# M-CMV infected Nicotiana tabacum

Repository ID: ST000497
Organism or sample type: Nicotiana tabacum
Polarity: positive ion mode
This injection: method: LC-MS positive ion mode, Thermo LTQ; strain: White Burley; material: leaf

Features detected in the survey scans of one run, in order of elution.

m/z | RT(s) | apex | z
92.1 | 191 | 1.7e4 | -
176.1 | 191 | 1.7e4 | -
250.1 | 191 | 1.1e4 | -
351.4 | 191 | 1.0e4 | -
400.4 | 191 | 2.9e4 | -
98.9 | 191 | 1.4e4 | -
354.3 | 191 | 1.2e4 | -
193.1 | 191 | 3.5e4 | -
299.3 | 191 | 2.9e4 | -
554.2 | 191 | 2.0e4 | 1
309.2 | 191 | 1.6e4 | -
395.3 | 191 | 1.1e4 | -
685.6 | 191 | 1.0e4 | -
323.3 | 192 | 3.2e4 | -
273.3 | 192 | 9.2e3 | -
272.3 | 192 | 2.2e4 | -
710.5 | 192 | 2.1e4 | 1
517.4 | 192 | 1.7e4 | -
318.3 | 192 | 1.6e4 | -
222.1 | 192 | 1.1e4 | -
449.4 | 193 | 2.6e4 | -
262.1 | 193 | 1.4e4 | -
347.4 | 193 | 1.3e4 | -
454.5 | 193 | 5.1e4 | -
630.8 | 193 | 1.3e4 | -
140.1 | 193 | 1.3e4 | -
518.3 | 193 | 9.2e3 | -
538.1 | 193 | 3.0e4 | 1
348.2 | 193 | 2.5e4 | -
705.2 | 193 | 1.6e4 | -
276.2 | 193 | 1.3e4 | -
248.2 | 193 | 1.2e4 | -
418.0 | 193 | 1.1e4 | -
543.5 | 193 | 1.1e4 | -
298.1 | 194 | 3.8e4 | -
400.1 | 194 | 1.8e4 | -
516.7 | 194 | 1.7e4 | -
855.2 | 194 | 1.6e4 | 1
872.1 | 194 | 9.5e3 | -
700.2 | 195 | 2.7e4 | -
